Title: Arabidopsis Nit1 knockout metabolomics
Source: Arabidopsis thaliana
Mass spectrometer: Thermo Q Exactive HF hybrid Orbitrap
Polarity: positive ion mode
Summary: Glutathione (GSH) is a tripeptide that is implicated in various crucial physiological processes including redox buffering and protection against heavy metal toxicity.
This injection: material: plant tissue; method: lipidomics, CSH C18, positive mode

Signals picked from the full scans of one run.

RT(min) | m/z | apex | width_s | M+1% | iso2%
6.21 | 893.059 | 3.4e5 | 3 | - | -
6.22 | 838.658 | 1.1e6 | 4 | - | -
6.22 | 721.559 | 6.7e5 | 4 | - | -
6.22 | 751.552 | 6.2e5 | 4 | - | -
6.23 | 871.625 | 5.4e5 | 4 | - | -
6.23 | 569.433 | 4.3e5 | 4 | - | -
6.23 | 1090.717 | 3.9e5 | 7 | - | -
6.24 | 214.033 | 3.9e5 | 5 | - | -
6.25 | 814.633 | 3.8e6 | 3 | 47 | 12
6.25 | 844.608 | 1.5e6 | 6 | 69 | 16
6.26 | 214.102 | 1.2e6 | 4 | - | -
6.26 | 840.651 | 3.8e5 | 3 | - | -
6.27 | 749.624 | 2.7e6 | 4 | 57 | 18
6.27 | 746.571 | 1.3e6 | 3 | 43 | -
6.27 | 552.433 | 1.1e6 | 7 | 58 | -
6.27 | 679.618 | 1.1e6 | 4 | - | -
6.27 | 870.621 | 8.6e5 | 4 | - | -
6.27 | 826.678 | 6.6e5 | 4 | 53 | 19
6.27 | 543.493 | 6.4e5 | 4 | 40 | -
6.27 | 748.615 | 5.8e5 | 2 | - | -
6.27 | 766.651 | 5.3e5 | 3 | 58 | -
6.27 | 938.539 | 4.2e5 | 8 | - | -
6.27 | 214.074 | 4.7e5 | 4 | - | -
6.30 | 907.535 | 2.5e6 | 3 | 55 | 24
6.30 | 789.617 | 1.8e6 | 5 | 49 | 15
6.30 | 810.602 | 9.0e5 | 4 | 50 | -
6.30 | 848.661 | 4.5e5 | 3 | 48 | -
6.30 | 800.661 | 4.1e5 | 3 | - | -
6.30 | 732.667 | 3.7e5 | 4 | 59 | -
6.30 | 961.531 | 8.4e5 | 4 | 82 | 40
6.30 | 697.628 | 6.0e5 | 4 | 51 | -
6.30 | 666.604 | 4.2e5 | 3 | - | -
6.31 | 631.471 | 2.5e6 | 4 | - | -
6.31 | 593.515 | 2.0e6 | 3 | 44 | 10
6.31 | 263.237 | 6.6e5 | 4 | - | -
6.31 | 681.623 | 4.2e5 | 3 | - | -
6.32 | 152.636 | 9.1e5 | 4 | - | -
6.32 | 152.632 | 1.4e6 | 4 | - | -
6.32 | 152.883 | 5.8e5 | 3 | - | -
6.32 | 152.887 | 4.0e5 | 3 | - | -
6.32 | 782.646 | 3.9e5 | 4 | 58 | -
6.32 | 535.472 | 3.8e5 | 3 | - | -
6.33 | 632.474 | 1.1e6 | 4 | 38 | -
6.33 | 673.456 | 9.4e5 | 5 | 38 | 38
6.33 | 680.622 | 9.3e5 | 6 | - | -
6.33 | 683.484 | 8.6e5 | 3 | 48 | -
6.33 | 153.871 | 5.9e5 | 4 | - | -
6.33 | 663.454 | 5.1e5 | 11 | 50 | -
6.33 | 153.875 | 3.6e5 | 4 | - | -
6.34 | 131.163 | 1.7e6 | 8 | - | -
6.34 | 931.596 | 9.7e5 | 3 | 57 | -
6.35 | 129.102 | 4.6e5 | 59 | - | -
6.35 | 135.084 | 3.2e5 | 9 | - | -
6.35 | 131.163 | 1.3e6 | 3 | - | -
6.37 | 413.267 | 1.1e6 | 7 | 26 | -
6.37 | 601.519 | 4.6e5 | 4 | 56 | -
6.37 | 536.614 | 4.2e5 | 5 | 37 | -
6.37 | 551.426 | 3.9e5 | 5 | - | -
6.38 | 664.589 | 1.3e6 | 4 | 48 | -
6.38 | 657.487 | 6.7e5 | 4 | 41 | -
6.38 | 619.529 | 4.0e5 | 4 | 38 | -
6.41 | 878.670 | 2.5e6 | 4 | 50 | 15
6.41 | 794.569 | 2.1e6 | 3 | 50 | 16
6.41 | 852.655 | 1.9e6 | 3 | 57 | 18
6.41 | 236.168 | 1.9e6 | 15 | 10 | -
6.41 | 856.689 | 1.5e6 | 6 | 57 | 22
6.41 | 830.673 | 1.5e6 | 3 | 50 | 14
6.41 | 156.113 | 9.8e5 | 62 | - | -
6.41 | 866.665 | 9.3e5 | 4 | 59 | 14
6.41 | 798.603 | 8.6e5 | 4 | 41 | 18
6.41 | 769.487 | 7.3e5 | 4 | 36 | -
6.41 | 816.550 | 7.3e5 | 3 | 55 | -
6.41 | 578.531 | 3.6e5 | 10 | - | -
6.41 | 479.393 | 3.6e5 | 3 | - | -
6.41 | 308.208 | 3.6e5 | 58 | - | -
6.42 | 371.241 | 3.7e5 | 3 | - | -
6.42 | 279.153 | 7.3e5 | 4 | - | -
6.42 | 892.610 | 6.7e5 | 2 | - | -
6.42 | 214.109 | 3.7e5 | 5 | - | -
6.43 | 442.405 | 2.2e6 | 3 | 33 | 5
6.43 | 214.148 | 4.0e5 | 7 | - | -
6.45 | 545.509 | 3.4e6 | 3 | 51 | 9
6.45 | 870.623 | 3.2e6 | 5 | 50 | 11
6.45 | 891.565 | 2.2e6 | 3 | - | -
6.45 | 840.650 | 1.3e6 | 3 | 62 | 15
6.45 | 862.624 | 3.5e5 | 3 | - | -
6.45 | 279.141 | 3.4e5 | 8 | - | -
6.45 | 380.280 | 3.4e5 | 15 | - | -
6.45 | 913.547 | 3.4e5 | 2 | - | -
6.45 | 844.689 | 3.3e5 | 2 | 23 | -
6.45 | 974.490 | 3.2e5 | 3 | 62 | -
6.47 | 554.449 | 5.6e5 | 3 | - | -
6.48 | 662.572 | 1.2e6 | 3 | 56 | -
6.48 | 652.672 | 8.4e5 | 3 | 52 | -
6.48 | 552.515 | 5.6e5 | 3 | 39 | -
6.48 | 1017.766 | 5.0e5 | 3 | 44 | -
6.48 | 764.531 | 3.8e5 | 7 | 61 | -
6.48 | 223.382 | 2.0e6 | 3 | 37 | -
6.48 | 410.779 | 1.5e6 | 5 | 38 | -
6.48 | 223.632 | 1.4e6 | 3 | 15 | -
